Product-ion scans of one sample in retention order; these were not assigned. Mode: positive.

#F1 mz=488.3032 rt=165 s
peaks = [
    (87.047,27),
    (101.063,49),
    (112.093,29),
    (132.110,31),
    (163.110,28),
    (172.125,27),
    (178.054,30),
    (185.088,28),
    (185.112,29),
    (213.142,26),
    (271.154,27),
    (278.162,27),
    (358.181,29),
    (375.103,30),
    (471.207,29),
    (471.279,35),
    (473.273,48),
    (488.307,100)
]

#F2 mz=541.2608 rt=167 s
peaks = [
    (181.051,100),
    (182.054,23),
    (199.069,21),
    (201.093,19),
    (211.090,17),
    (219.102,49),
    (237.057,17),
    (238.114,17),
    (265.012,21),
    (325.087,19),
    (337.104,22),
    (339.107,18),
    (343.104,17),
    (343.146,17),
    (395.484,17),
    (483.179,20),
    (539.268,51),
    (541.267,72)
]

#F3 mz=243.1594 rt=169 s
peaks = [
    (99.043,81),
    (105.037,44),
    (125.094,71),
    (133.099,48),
    (137.098,41),
    (138.138,49),
    (139.112,77),
    (143.109,89),
    (145.119,42),
    (153.091,68),
    (183.099,100),
    (206.111,53),
    (207.115,50),
    (207.139,79),
    (208.099,44),
    (209.112,49),
    (227.124,76),
    (241.111,45)
]

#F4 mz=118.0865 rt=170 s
peaks = [
    (101.049,15),
    (118.086,100)
]

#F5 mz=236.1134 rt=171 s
peaks = [
    (93.074,38),
    (109.026,46),
    (109.099,48),
    (121.061,54),
    (151.104,62),
    (155.104,43),
    (159.067,84),
    (173.124,100),
    (188.075,42),
    (189.093,42),
    (190.161,50),
    (191.105,42),
    (192.104,41),
    (206.093,49),
    (218.163,39),
    (219.068,55),
    (219.107,45),
    (226.109,59)
]

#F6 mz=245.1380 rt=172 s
peaks = [
    (93.070,39),
    (109.099,21),
    (113.057,37),
    (125.096,34),
    (129.055,22),
    (132.048,29),
    (162.053,22),
    (165.089,22),
    (181.126,24),
    (183.108,21),
    (189.110,36),
    (191.109,22),
    (209.161,27),
    (223.085,23),
    (226.121,22),
    (226.145,34),
    (227.120,26),
    (245.138,100)
]

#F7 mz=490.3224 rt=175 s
peaks = [
    (89.059,15),
    (103.075,37),
    (133.084,27),
    (134.086,11),
    (147.104,36),
    (163.077,15),
    (177.091,17),
    (177.110,13),
    (189.110,11),
    (191.135,31),
    (283.164,13),
    (385.239,15),
    (386.262,12),
    (455.217,15),
    (471.242,12),
    (473.296,52),
    (474.303,22),
    (490.324,100)
]

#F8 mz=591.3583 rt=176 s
peaks = [
    (89.059,37),
    (110.104,18),
    (127.072,18),
    (133.027,19),
    (133.085,52),
    (134.091,20),
    (157.086,19),
    (177.113,58),
    (235.087,25),
    (267.154,23),
    (307.145,20),
    (309.158,27),
    (337.116,26),
    (353.172,19),
    (353.239,23),
    (371.219,25),
    (397.238,21),
    (591.357,100)
]

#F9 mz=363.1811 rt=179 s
peaks = [
    (105.033,54),
    (133.067,49),
    (135.046,39),
    (136.088,43),
    (137.062,93),
    (143.108,54),
    (149.098,43),
    (163.077,79),
    (164.078,40),
    (181.050,67),
    (203.063,41),
    (223.127,44),
    (309.205,64),
    (327.165,100),
    (327.218,65),
    (328.189,45),
    (361.158,56),
    (363.178,52)
]

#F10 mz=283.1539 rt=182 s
peaks = [
    (84.043,38),
    (99.044,58),
    (100.049,45),
    (141.089,65),
    (143.071,51),
    (151.048,45),
    (152.064,38),
    (172.086,40),
    (181.086,53),
    (183.103,100),
    (184.113,43),
    (190.062,39),
    (205.121,62),
    (223.047,42),
    (254.155,39),
    (265.141,43),
    (267.152,74),
    (283.151,72)
]

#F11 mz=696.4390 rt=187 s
peaks = [
    (133.085,41),
    (143.077,12),
    (160.095,12),
    (209.083,11),
    (227.091,12),
    (258.040,11),
    (323.143,14),
    (323.186,15),
    (365.148,13),
    (367.206,17),
    (381.141,11),
    (382.181,13),
    (407.179,12),
    (409.296,11),
    (425.192,11),
    (499.737,11),
    (679.406,18),
    (696.440,100)
]

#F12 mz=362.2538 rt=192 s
peaks = [
    (95.083,17),
    (105.032,33),
    (121.105,23),
    (163.075,100),
    (164.083,30),
    (167.072,20),
    (177.110,20),
    (179.008,19),
    (191.078,22),
    (221.136,25),
    (249.154,23),
    (251.200,21),
    (286.156,17),
    (308.227,31),
    (326.236,62),
    (327.232,30),
    (345.243,18),
    (360.228,24)
]

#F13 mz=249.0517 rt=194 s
peaks = [
    (105.031,19),
    (114.125,19),
    (125.990,17),
    (137.080,18),
    (163.024,22),
    (167.036,20),
    (174.124,24),
    (191.116,23),
    (213.139,23),
    (215.143,23),
    (227.106,27),
    (228.171,24),
    (229.952,20),
    (230.073,27),
    (231.114,25),
    (231.135,23),
    (234.119,19),
    (249.055,100)
]

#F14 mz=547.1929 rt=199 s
peaks = [
    (95.047,8),
    (131.097,4),
    (135.083,4),
    (185.080,4),
    (207.096,5),
    (227.178,5),
    (233.079,19),
    (267.121,5),
    (296.056,4),
    (317.137,5),
    (335.212,5),
    (337.103,100),
    (337.152,5),
    (337.195,8),
    (338.106,22),
    (373.088,4),
    (389.351,4),
    (471.267,5)
]

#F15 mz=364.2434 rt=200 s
peaks = [
    (89.060,76),
    (103.076,99),
    (124.080,21),
    (133.086,100),
    (147.102,49),
    (166.088,23),
    (177.112,49),
    (191.124,21),
    (243.155,21),
    (251.127,20),
    (291.190,22),
    (303.161,20),
    (309.196,29),
    (326.237,36),
    (347.209,26),
    (355.725,45),
    (356.230,21),
    (358.209,35)
]

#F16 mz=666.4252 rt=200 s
peaks = [
    (126.073,15),
    (133.088,24),
    (145.107,14),
    (174.118,14),
    (209.153,14),
    (325.150,17),
    (337.097,16),
    (349.173,24),
    (352.220,14),
    (353.071,14),
    (355.116,20),
    (367.213,15),
    (381.226,15),
    (410.249,15),
    (413.238,14),
    (630.351,14),
    (649.386,18),
    (666.427,100)
]

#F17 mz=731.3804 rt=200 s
peaks = [
    (161.095,18),
    (167.069,21),
    (183.068,21),
    (245.155,14),
    (343.138,13),
    (351.205,15),
    (359.133,14),
    (377.204,14),
    (379.211,14),
    (399.251,19),
    (407.204,16),
    (424.254,14),
    (443.164,14),
    (473.189,14),
    (511.339,14),
    (584.827,15),
    (729.374,16),
    (731.383,100)
]

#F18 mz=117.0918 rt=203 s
peaks = [
    (89.059,33),
    (117.093,100)
]

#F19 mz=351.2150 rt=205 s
peaks = [
    (101.057,12),
    (105.075,12),
    (132.108,13),
    (151.092,12),
    (151.110,20),
    (187.117,13),
    (188.141,13),
    (203.128,19),
    (213.110,13),
    (225.120,13),
    (237.133,13),
    (251.160,16),
    (314.218,18),
    (315.126,16),
    (331.076,12),
    (332.226,15),
    (333.198,13),
    (351.214,100)
]

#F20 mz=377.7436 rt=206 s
peaks = [
    (89.061,65),
    (103.075,76),
    (119.085,54),
    (128.085,52),
    (133.088,100),
    (149.056,44),
    (153.084,41),
    (177.111,48),
    (188.072,43),
    (191.128,71),
    (221.136,56),
    (243.150,72),
    (265.163,72),
    (329.133,43),
    (342.248,53),
    (343.186,51),
    (359.107,44),
    (360.230,45)
]

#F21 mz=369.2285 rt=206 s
peaks = [
    (80.056,25),
    (89.060,42),
    (103.075,64),
    (124.081,41),
    (132.112,27),
    (133.086,90),
    (140.091,29),
    (157.091,26),
    (167.068,36),
    (177.113,63),
    (262.140,33),
    (280.228,26),
    (317.169,29),
    (331.190,30),
    (335.154,31),
    (349.198,50),
    (367.210,100),
    (369.223,37)
]

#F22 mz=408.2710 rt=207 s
peaks = [
    (89.060,55),
    (102.072,14),
    (103.076,82),
    (133.088,100),
    (147.102,54),
    (155.100,13),
    (177.115,36),
    (191.127,20),
    (221.135,32),
    (235.157,16),
    (237.161,15),
    (239.135,13),
    (356.227,13),
    (378.245,20),
    (391.238,15),
    (399.756,52),
    (400.259,25),
    (402.234,27)
]

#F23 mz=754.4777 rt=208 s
peaks = [
    (105.081,39),
    (125.064,39),
    (131.075,44),
    (133.085,63),
    (165.093,71),
    (177.114,43),
    (189.129,49),
    (224.272,37),
    (255.137,41),
    (291.175,45),
    (311.179,40),
    (400.305,38),
    (407.215,48),
    (453.272,38),
    (530.678,38),
    (569.654,39),
    (737.471,63),
    (754.479,100)
]

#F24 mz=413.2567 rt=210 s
peaks = [
    (80.054,11),
    (89.061,48),
    (90.062,10),
    (102.070,19),
    (103.075,91),
    (124.080,13),
    (133.086,100),
    (134.088,10),
    (140.092,9),
    (146.093,14),
    (147.102,24),
    (155.101,34),
    (162.108,14),
    (177.112,57),
    (199.127,11),
    (206.131,9),
    (221.140,39),
    (265.172,10)
]

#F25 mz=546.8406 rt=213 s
peaks = [
    (89.060,25),
    (103.057,10),
    (133.088,57),
    (165.092,11),
    (177.112,48),
    (199.126,17),
    (221.140,36),
    (232.126,12),
    (233.078,36),
    (243.148,41),
    (252.169,12),
    (294.699,13),
    (337.102,100),
    (338.107,19),
    (339.117,12),
    (392.747,10),
    (397.240,16),
    (538.330,22)
]

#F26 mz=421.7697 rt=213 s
peaks = [
    (89.058,100),
    (103.075,69),
    (120.079,22),
    (133.086,52),
    (134.087,26),
    (135.076,28),
    (147.101,40),
    (177.115,22),
    (193.126,23),
    (195.111,33),
    (221.136,44),
    (227.127,25),
    (243.123,24),
    (333.205,22),
    (341.212,23),
    (385.214,26),
    (419.264,25),
    (420.160,25)
]

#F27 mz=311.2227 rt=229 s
peaks = [
    (99.087,34),
    (107.083,32),
    (109.101,42),
    (149.064,49),
    (159.120,36),
    (163.114,44),
    (189.127,54),
    (193.154,59),
    (207.135,35),
    (211.168,76),
    (212.073,56),
    (212.171,61),
    (235.171,33),
    (275.203,100),
    (292.207,37),
    (293.210,86),
    (309.203,46),
    (309.233,38)
]

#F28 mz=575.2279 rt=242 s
peaks = [
    (111.045,11),
    (125.095,13),
    (133.083,16),
    (198.147,10),
    (221.867,9),
    (233.136,24),
    (255.949,10),
    (261.110,43),
    (262.109,12),
    (278.189,44),
    (279.189,19),
    (279.219,10),
    (311.224,9),
    (337.104,100),
    (337.171,14),
    (338.110,32),
    (537.344,11),
    (541.362,14)
]

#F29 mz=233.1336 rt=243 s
peaks = [
    (91.054,8),
    (105.069,18),
    (115.048,7),
    (117.070,15),
    (148.061,7),
    (155.082,10),
    (156.091,8),
    (163.052,9),
    (178.076,9),
    (181.911,7),
    (191.084,17),
    (193.093,9),
    (203.092,16),
    (204.094,12),
    (205.104,9),
    (218.108,17),
    (231.123,9),
    (233.133,100)
]

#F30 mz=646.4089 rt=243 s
peaks = [
    (133.087,13),
    (149.060,9),
    (188.103,7),
    (191.087,14),
    (197.113,7),
    (233.131,28),
    (233.229,8),
    (245.151,9),
    (247.147,10),
    (278.191,100),
    (279.193,35),
    (315.119,7),
    (333.188,7),
    (337.102,7),
    (359.217,7),
    (388.720,7),
    (405.188,9),
    (417.153,7)
]

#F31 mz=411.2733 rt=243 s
peaks = [
    (97.069,65),
    (119.088,55),
    (125.093,59),
    (131.081,66),
    (143.111,85),
    (147.100,68),
    (167.071,56),
    (173.129,88),
    (189.124,56),
    (190.131,57),
    (230.157,59),
    (255.167,56),
    (374.242,56),
    (375.150,63),
    (377.234,88),
    (393.256,100),
    (395.238,57),
    (409.159,57)
]

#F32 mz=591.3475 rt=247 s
peaks = [
    (125.095,10),
    (133.085,8),
    (161.100,10),
    (166.094,7),
    (191.097,10),
    (205.101,9),
    (212.104,8),
    (218.106,8),
    (233.130,14),
    (278.191,100),
    (279.195,38),
    (280.204,10),
    (295.184,8),
    (311.192,8),
    (353.073,17),
    (391.177,10),
    (426.801,8),
    (589.287,10)
]

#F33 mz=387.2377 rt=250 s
peaks = [
    (81.072,20),
    (97.103,29),
    (100.116,20),
    (114.997,20),
    (167.067,20),
    (171.100,23),
    (176.076,21),
    (177.124,19),
    (181.043,28),
    (181.128,28),
    (189.112,34),
    (211.133,29),
    (349.256,23),
    (351.221,24),
    (352.244,21),
    (369.220,28),
    (369.267,32),
    (387.239,100)
]

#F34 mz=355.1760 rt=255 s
peaks = [
    (109.026,16),
    (109.063,16),
    (117.072,16),
    (125.097,16),
    (131.087,27),
    (133.064,25),
    (157.101,17),
    (167.079,22),
    (170.116,17),
    (235.133,88),
    (247.075,20),
    (277.211,16),
    (295.159,39),
    (299.101,16),
    (339.214,27),
    (353.194,16),
    (353.231,100),
    (353.280,19)
]

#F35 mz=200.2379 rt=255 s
peaks = [
    (85.114,10),
    (107.082,9),
    (111.089,8),
    (117.940,8),
    (119.061,9),
    (121.103,9),
    (123.079,9),
    (125.095,19),
    (163.148,9),
    (165.089,9),
    (165.145,12),
    (169.069,9),
    (171.086,10),
    (177.029,12),
    (181.112,9),
    (185.150,11),
    (194.215,9),
    (200.238,100)
]

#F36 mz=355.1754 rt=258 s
peaks = [
    (109.078,68),
    (127.113,53),
    (147.092,51),
    (169.118,74),
    (175.109,80),
    (177.135,57),
    (181.134,54),
    (226.055,55),
    (227.064,61),
    (235.132,69),
    (251.043,53),
    (295.153,90),
    (321.233,51),
    (323.090,54),
    (335.187,51),
    (340.253,55),
    (353.206,66),
    (353.234,100)
]

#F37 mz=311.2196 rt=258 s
peaks = [
    (93.069,100),
    (99.080,57),
    (105.071,58),
    (109.103,60),
    (122.080,66),
    (123.080,82),
    (153.131,96),
    (171.120,59),
    (175.151,90),
    (213.226,61),
    (247.099,59),
    (249.181,58),
    (275.211,71),
    (277.217,65),
    (293.175,69),
    (293.206,69),
    (295.222,95),
    (309.203,84)
]

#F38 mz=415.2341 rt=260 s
peaks = [
    (95.050,16),
    (97.105,23),
    (125.097,39),
    (135.085,14),
    (143.108,14),
    (157.099,18),
    (171.103,22),
    (189.118,13),
    (209.114,14),
    (227.129,27),
    (245.135,15),
    (295.148,21),
    (379.237,14),
    (381.229,16),
    (397.225,18),
    (397.273,14),
    (399.187,19),
    (415.232,100)
]

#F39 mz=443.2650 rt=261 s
peaks = [
    (119.084,64),
    (121.105,48),
    (135.094,45),
    (137.098,41),
    (139.078,65),
    (153.089,60),
    (171.107,42),
    (197.111,50),
    (209.163,44),
    (233.079,100),
    (260.113,41),
    (311.133,42),
    (409.221,65),
    (409.267,50),
    (415.247,42),
    (418.171,40),
    (425.208,67),
    (443.262,65)
]

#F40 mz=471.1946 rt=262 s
peaks = [
    (107.087,42),
    (123.053,25),
    (147.111,31),
    (149.093,28),
    (197.129,25),
    (211.132,24),
    (227.059,36),
    (245.075,25),
    (261.082,35),
    (261.113,77),
    (361.241,24),
    (399.243,30),
    (435.279,35),
    (437.217,29),
    (437.265,32),
    (455.225,30),
    (455.259,28),
    (471.198,100)
]

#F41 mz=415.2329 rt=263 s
peaks = [
    (97.101,19),
    (111.083,24),
    (125.098,24),
    (149.061,16),
    (153.103,16),
    (177.164,17),
    (227.131,17),
    (235.137,26),
    (260.145,23),
    (266.104,20),
    (299.112,17),
    (361.235,18),
    (365.239,18),
    (370.750,17),
    (397.223,17),
    (397.249,24),
    (413.274,34),
    (415.231,100)
]

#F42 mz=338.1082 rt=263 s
peaks = [
    (93.071,14),
    (98.109,14),
    (146.103,13),
    (170.094,14),
    (195.103,13),
    (209.128,13),
    (228.141,16),
    (233.043,12),
    (247.108,12),
    (251.131,14),
    (258.164,12),
    (305.188,16),
    (310.677,14),
    (319.228,15),
    (321.143,16),
    (336.184,13),
    (336.251,16),
    (338.107,100)
]

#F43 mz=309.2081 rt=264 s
peaks = [
    (101.066,43),
    (122.067,35),
    (138.108,39),
    (145.099,69),
    (169.129,35),
    (177.126,38),
    (187.030,39),
    (187.087,34),
    (211.130,57),
    (211.173,35),
    (219.967,35),
    (270.778,38),
    (273.193,35),
    (276.242,34),
    (291.197,70),
    (293.220,100),
    (307.183,53),
    (309.204,57)
]

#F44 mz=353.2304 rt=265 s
peaks = [
    (85.921,17),
    (99.085,18),
    (127.077,16),
    (127.118,16),
    (161.144,17),
    (187.133,17),
    (202.132,16),
    (207.148,17),
    (211.104,17),
    (217.103,17),
    (258.132,18),
    (271.148,23),
    (295.148,17),
    (311.842,18),
    (325.088,19),
    (336.156,18),
    (351.214,33),
    (353.229,100)
]

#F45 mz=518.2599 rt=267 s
peaks = [
    (117.070,41),
    (131.083,16),
    (135.082,20),
    (143.086,22),
    (155.084,26),
    (177.108,20),
    (183.116,24),
    (201.129,100),
    (202.134,22),
    (261.147,54),
    (307.183,17),
    (321.169,17),
    (322.176,17),
    (381.187,51),
    (441.213,77),
    (442.206,32),
    (483.280,23),
    (487.268,16)
]

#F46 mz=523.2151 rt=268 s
peaks = [
    (125.091,6),
    (153.096,8),
    (159.116,8),
    (169.121,8),
    (183.116,7),
    (201.130,7),
    (343.142,11),
    (348.061,5),
    (362.684,6),
    (403.172,9),
    (444.229,7),
    (463.194,16),
    (464.200,9),
    (520.216,6),
    (521.233,6),
    (521.304,13),
    (521.337,11),
    (523.216,100)
]

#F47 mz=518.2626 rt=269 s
peaks = [
    (91.052,17),
    (95.049,26),
    (117.070,25),
    (131.082,26),
    (142.080,17),
    (161.098,15),
    (171.099,14),
    (191.107,18),
    (201.129,100),
    (202.134,13),
    (205.129,15),
    (219.135,14),
    (261.153,19),
    (262.153,16),
    (321.173,26),
    (381.191,21),
    (441.216,63),
    (462.360,17)
]

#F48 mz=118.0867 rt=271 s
peaks = [
    (82.633,2),
    (82.662,17),
    (100.115,23),
    (103.421,11),
    (105.151,30),
    (118.086,100)
]

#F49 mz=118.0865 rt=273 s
peaks = [
    (100.650,9),
    (118.087,100)
]

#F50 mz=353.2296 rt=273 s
peaks = [
    (85.105,19),
    (108.092,20),
    (139.121,17),
    (141.092,18),
    (181.075,19),
    (187.119,20),
    (211.092,19),
    (215.073,18),
    (221.121,18),
    (230.138,22),
    (237.099,17),
    (240.096,17),
    (260.231,18),
    (267.133,17),
    (319.191,17),
    (330.139,19),
    (351.213,28),
    (353.230,100)
]

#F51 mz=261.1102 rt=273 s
peaks = [
    (91.990,16),
    (123.042,16),
    (123.075,13),
    (141.081,14),
    (148.073,16),
    (167.097,15),
    (171.070,16),
    (177.090,13),
    (191.097,14),
    (191.157,14),
    (197.149,14),
    (200.082,17),
    (217.160,14),
    (221.159,19),
    (228.059,20),
    (235.129,15),
    (240.093,17),
    (261.109,100)
]

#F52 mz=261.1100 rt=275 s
peaks = [
    (97.106,25),
    (101.055,32),
    (109.101,27),
    (135.118,29),
    (137.101,24),
    (168.099,36),
    (170.079,28),
    (173.131,32),
    (180.086,38),
    (194.107,24),
    (200.083,33),
    (201.065,36),
    (219.177,32),
    (227.130,23),
    (229.093,30),
    (245.138,26),
    (255.097,23),
    (261.108,100)
]

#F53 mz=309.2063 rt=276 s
peaks = [
    (95.084,16),
    (99.075,18),
    (127.075,15),
    (133.101,19),
    (137.098,15),
    (137.131,15),
    (149.098,30),
    (151.112,16),
    (171.104,15),
    (194.162,15),
    (212.151,15),
    (245.191,16),
    (275.199,26),
    (290.206,20),
    (291.194,27),
    (292.202,23),
    (293.202,22),
    (309.202,100)
]

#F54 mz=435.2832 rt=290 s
peaks = [
    (87.891,16),
    (139.048,44),
    (159.101,15),
    (161.105,16),
    (163.078,32),
    (163.118,14),
    (192.071,14),
    (232.103,14),
    (235.096,14),
    (245.200,15),
    (269.220,14),
    (289.148,15),
    (293.155,16),
    (410.853,14),
    (417.275,24),
    (420.240,15),
    (433.263,35),
    (435.284,100)
]

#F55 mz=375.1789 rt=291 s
peaks = [
    (80.055,21),
    (85.099,24),
    (99.044,37),
    (112.080,25),
    (113.095,21),
    (131.004,32),
    (149.060,29),
    (155.119,21),
    (181.131,24),
    (211.130,25),
    (227.145,24),
    (273.221,23),
    (299.132,21),
    (315.238,21),
    (339.188,22),
    (350.357,21),
    (373.277,26),
    (375.176,100)
]

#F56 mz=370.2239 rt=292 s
peaks = [
    (93.072,46),
    (109.101,43),
    (149.059,78),
    (163.078,61),
    (167.107,49),
    (184.073,47),
    (187.128,100),
    (187.146,49),
    (188.141,57),
    (189.129,53),
    (209.193,45),
    (211.092,61),
    (212.107,47),
    (227.129,50),
    (260.174,44),
    (335.218,56),
    (336.230,44),
    (353.215,55)
]

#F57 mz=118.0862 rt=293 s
peaks = [
    (83.072,14),
    (101.057,18),
    (118.088,100)
]

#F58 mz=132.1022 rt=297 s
peaks = [
    (86.098,92),
    (109.066,23),
    (113.957,30),
    (114.061,29),
    (132.101,100)
]

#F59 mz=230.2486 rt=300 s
peaks = [
    (105.034,44),
    (113.065,21),
    (143.072,19),
    (149.127,19),
    (151.107,17),
    (153.086,22),
    (155.159,19),
    (163.031,45),
    (169.020,24),
    (186.131,27),
    (187.133,16),
    (188.151,17),
    (189.017,23),
    (193.161,17),
    (197.001,17),
    (211.127,25),
    (219.080,18),
    (230.246,100)
]

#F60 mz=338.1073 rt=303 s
peaks = [
    (99.079,22),
    (123.117,20),
    (125.064,26),
    (145.913,21),
    (159.111,23),
    (194.113,22),
    (195.108,24),
    (199.124,22),
    (209.242,20),
    (214.104,22),
    (224.087,23),
    (241.192,21),
    (264.104,29),
    (315.161,23),
    (318.750,22),
    (319.238,26),
    (336.247,30),
    (338.108,100)
]

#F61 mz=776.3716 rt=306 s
peaks = [
    (95.051,19),
    (159.117,25),
    (181.103,23),
    (195.118,40),
    (196.118,25),
    (221.135,19),
    (227.148,21),
    (239.149,20),
    (279.176,100),
    (339.194,76),
    (340.200,24),
    (400.224,19),
    (519.245,20),
    (699.319,94),
    (700.322,32),
    (701.313,19),
    (774.391,24),
    (776.382,87)
]

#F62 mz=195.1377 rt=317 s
peaks = [
    (81.068,63),
    (93.068,73),
    (95.087,66),
    (106.070,59),
    (123.099,61),
    (123.119,67),
    (133.101,52),
    (134.094,64),
    (134.998,65),
    (135.048,54),
    (135.120,100),
    (149.032,55),
    (150.136,61),
    (157.071,72),
    (172.971,65),
    (176.099,67),
    (177.124,78),
    (179.088,68)
]

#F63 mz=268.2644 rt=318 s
peaks = [
    (109.062,9),
    (109.096,8),
    (123.111,8),
    (131.093,11),
    (149.094,8),
    (178.131,8),
    (179.112,9),
    (191.023,8),
    (209.121,9),
    (213.107,9),
    (219.148,7),
    (222.188,10),
    (231.217,8),
    (233.186,8),
    (234.052,8),
    (236.100,12),
    (253.145,10),
    (268.262,100)
]

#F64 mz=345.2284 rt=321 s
peaks = [
    (105.034,100),
    (113.093,56),
    (119.085,52),
    (137.096,43),
    (149.061,79),
    (155.108,53),
    (163.075,52),
    (164.079,41),
    (169.082,50),
    (170.115,39),
    (187.097,47),
    (189.109,35),
    (211.162,48),
    (237.216,40),
    (309.669,36),
    (325.201,42),
    (329.271,47),
    (343.102,48)
]

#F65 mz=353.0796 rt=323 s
peaks = [
    (93.068,20),
    (107.088,14),
    (112.135,14),
    (121.066,16),
    (121.101,13),
    (132.105,13),
    (140.075,14),
    (149.059,14),
    (150.061,14),
    (151.112,14),
    (155.073,15),
    (189.118,16),
    (211.104,14),
    (213.116,14),
    (299.126,13),
    (319.187,15),
    (337.235,24),
    (353.079,100)
]

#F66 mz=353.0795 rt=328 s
peaks = [
    (114.093,11),
    (121.085,9),
    (145.021,10),
    (151.117,11),
    (166.128,12),
    (177.127,9),
    (189.088,11),
    (195.139,10),
    (235.137,10),
    (293.244,10),
    (305.176,11),
    (313.181,10),
    (319.227,12),
    (335.194,11),
    (335.226,10),
    (337.236,26),
    (351.222,13),
    (353.082,100)
]

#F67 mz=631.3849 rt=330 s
peaks = [
    (105.034,5),
    (109.099,3),
    (137.098,2),
    (149.061,100),
    (150.065,12),
    (173.115,3),
    (179.146,3),
    (242.155,2),
    (263.235,7),
    (279.235,3),
    (281.246,22),
    (299.259,13),
    (300.263,2),
    (315.122,13),
    (316.126,3),
    (317.126,3),
    (317.268,9),
    (337.103,4)
]

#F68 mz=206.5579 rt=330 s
peaks = [
    (104.994,17),
    (105.034,100),
    (106.023,16),
    (106.038,18),
    (107.037,18),
    (134.059,17),
    (160.103,18),
    (160.992,35),
    (163.115,16),
    (163.146,15),
    (179.001,56),
    (179.999,26),
    (182.971,13),
    (185.053,15),
    (194.969,13),
    (195.048,40),
    (203.982,15),
    (204.057,38)
]

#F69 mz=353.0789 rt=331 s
peaks = [
    (81.073,9),
    (105.030,10),
    (123.116,9),
    (159.113,9),
    (160.120,9),
    (163.156,9),
    (177.188,9),
    (219.171,9),
    (237.247,9),
    (257.157,9),
    (299.161,10),
    (319.205,9),
    (331.191,23),
    (335.247,11),
    (337.244,16),
    (351.181,10),
    (351.232,9),
    (353.079,100)
]

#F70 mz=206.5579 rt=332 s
peaks = [
    (104.949,9),
    (105.033,100),
    (106.034,8),
    (133.976,8),
    (140.928,6),
    (148.998,10),
    (149.068,9),
    (150.982,9),
    (160.988,24),
    (179.002,21),
    (180.007,8),
    (182.979,10),
    (184.110,9),
    (192.134,9),
    (195.050,65),
    (195.125,7),
    (197.012,29),
    (204.053,19)
]

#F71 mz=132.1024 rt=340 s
peaks = [
    (75.105,19),
    (86.097,83),
    (105.067,15),
    (132.101,100)
]

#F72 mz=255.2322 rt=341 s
peaks = [
    (95.088,54),
    (97.062,100),
    (97.101,89),
    (107.082,81),
    (111.082,58),
    (123.118,82),
    (124.121,71),
    (129.088,76),
    (135.118,60),
    (140.070,49),
    (156.186,48),
    (157.117,48),
    (195.173,74),
    (213.194,65),
    (219.215,75),
    (237.222,99),
    (238.217,52),
    (255.230,56)
]

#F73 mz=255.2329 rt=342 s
peaks = [
    (107.083,59),
    (115.072,90),
    (121.101,40),
    (121.116,43),
    (127.113,77),
    (133.104,41),
    (135.120,100),
    (137.132,65),
    (139.108,53),
    (143.109,49),
    (153.128,82),
    (182.174,48),
    (185.152,70),
    (203.216,45),
    (219.215,55),
    (220.213,53),
    (232.152,57),
    (237.222,82)
]

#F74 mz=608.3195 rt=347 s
peaks = [
    (117.059,13),
    (145.100,11),
    (152.142,11),
    (159.086,11),
    (295.215,12),
    (308.166,11),
    (310.236,11),
    (322.176,12),
    (337.105,100),
    (337.283,11),
    (338.107,25),
    (339.113,15),
    (356.245,12),
    (375.284,13),
    (419.330,11),
    (426.341,21),
    (571.364,11),
    (574.317,11)
]

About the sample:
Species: Homo sapiens
Instrument: maXis
Preparation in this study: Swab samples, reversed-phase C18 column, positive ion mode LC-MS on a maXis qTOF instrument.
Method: C18 column, positive mode, maXis
Material: swab, eye
Project: Surferbiome Morocco
